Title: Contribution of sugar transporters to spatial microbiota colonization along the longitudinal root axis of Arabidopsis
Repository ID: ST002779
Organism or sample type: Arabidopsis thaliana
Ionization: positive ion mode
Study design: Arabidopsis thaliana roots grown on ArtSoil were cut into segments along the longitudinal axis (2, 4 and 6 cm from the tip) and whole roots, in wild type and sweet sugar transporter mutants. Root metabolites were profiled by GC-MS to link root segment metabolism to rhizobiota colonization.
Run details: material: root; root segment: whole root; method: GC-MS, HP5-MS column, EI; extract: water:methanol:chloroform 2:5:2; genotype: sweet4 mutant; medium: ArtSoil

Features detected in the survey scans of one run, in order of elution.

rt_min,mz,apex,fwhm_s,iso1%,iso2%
18.56,246.0,2.7e3,2,-,-
18.56,332.1,2.2e3,2,-,-
18.56,243.1,2.1e3,3,-,-
18.56,387.1,1.0e4,2,42,-
18.56,389.1,5.8e3,2,35,19
18.56,305.1,2.9e3,2,-,-
18.56,219.0,2.0e3,5,-,-
18.56,433.2,2.0e3,2,45,28
18.58,105.0,2.2e3,3,-,-
18.63,221.1,4.4e3,2,-,-
18.63,295.1,2.5e3,2,30,23
18.65,204.0,7.6e3,2,-,-
18.65,361.1,2.3e3,2,-,-
18.71,129.0,4.3e3,3,-,-
18.77,360.1,5.4e3,2,39,20
18.77,205.1,3.9e3,2,-,-
18.77,245.0,2.3e3,2,-,-
18.78,430.2,5.6e3,2,36,23
18.78,520.2,2.9e3,2,51,22
18.89,165.1,5.4e3,2,20,-
18.95,361.2,7.2e3,2,35,17
18.95,205.1,4.1e3,2,-,-
18.96,204.1,1.3e4,2,-,-
19.01,129.0,7.8e3,3,-,-
19.01,130.0,7.3e3,2,-,-
19.01,407.2,4.8e3,2,31,18
19.01,289.1,4.7e3,2,26,27
19.01,259.1,3.7e3,2,25,20
19.01,115.0,3.5e3,4,-,-
19.01,243.1,3.4e3,2,-,-
19.01,143.0,3.3e3,3,-,-
19.01,215.0,3.2e3,2,-,-
19.01,305.1,2.0e3,4,-,-
19.01,101.0,2.2e3,6,-,-
19.01,171.0,2.1e3,3,-,-
19.04,117.0,1.3e4,4,15,-
19.04,103.0,6.6e3,5,-,-
19.04,231.1,5.3e3,3,-,-
19.04,245.1,5.2e3,3,28,-
19.04,257.1,3.8e3,2,28,-
19.04,232.1,2.3e3,3,-,-
19.04,273.1,1.5e4,2,22,15
19.04,363.2,1.3e4,2,36,21
19.04,191.1,1.0e4,3,19,-
19.04,157.0,4.5e3,3,-,-
19.04,189.0,4.0e3,3,-,-
19.04,183.0,3.8e3,2,-,-
19.04,229.1,3.2e3,3,-,-
19.04,155.0,3.0e3,4,-,-
19.04,319.1,7.1e3,2,31,14
19.04,383.4,3.8e3,2,35,14
19.04,159.0,2.2e3,3,-,-
19.04,247.0,2.1e3,2,-,-
19.04,233.0,1.9e3,3,-,-
19.06,116.0,3.1e3,3,-,-
19.06,161.0,2.1e3,2,20,-
19.10,172.1,8.2e3,2,-,-
19.10,169.0,4.3e3,2,-,-
19.10,200.0,2.8e3,2,-,-
19.10,100.0,2.2e3,2,-,-
19.10,331.1,2.1e3,3,-,-
19.11,361.2,1.5e4,2,36,18
19.11,243.1,4.1e3,2,28,-
19.11,289.1,2.4e3,2,-,-
19.11,271.1,3.7e3,2,-,-
19.11,84.0,2.2e3,2,-,-
19.13,327.0,7.6e3,2,34,20
19.13,145.0,3.3e3,2,-,-
19.13,431.1,1.4e4,2,32,16
19.13,504.2,1.2e4,2,-,-
19.13,267.0,1.1e4,2,25,21
19.13,415.0,9.3e3,2,44,-
19.13,208.0,9.1e3,2,-,-
19.13,401.0,8.3e3,2,39,-
19.13,505.1,7.1e3,2,46,19
19.13,325.0,5.8e3,2,31,-
19.13,205.0,5.8e3,3,-,-
19.13,209.0,5.5e3,2,18,12
19.13,265.0,5.3e3,2,28,-
19.13,279.0,4.4e3,2,-,-
19.13,399.0,3.6e3,2,-,-
19.13,417.1,2.8e3,2,-,-
19.13,371.1,2.8e3,2,25,17
19.13,475.0,2.7e3,2,49,-
19.13,459.0,2.6e3,2,37,-
19.13,489.1,2.6e3,2,50,28
19.13,402.9,2.5e3,2,31,-
19.13,193.0,2.5e3,2,22,-
19.13,369.1,9.1e3,2,41,-
19.13,339.0,3.2e3,2,-,-
19.13,461.0,3.1e3,2,37,-
19.14,577.2,2.9e3,2,56,-
19.26,217.1,1.4e4,3,-,-
19.26,204.1,1.0e4,3,-,-
19.26,175.0,2.6e3,2,-,-
19.26,305.1,1.9e3,2,-,-
19.27,205.1,3.5e3,3,-,-
19.28,361.1,4.2e3,2,-,-
19.34,371.3,3.8e3,1,24,12
19.46,361.2,5.3e3,2,35,24
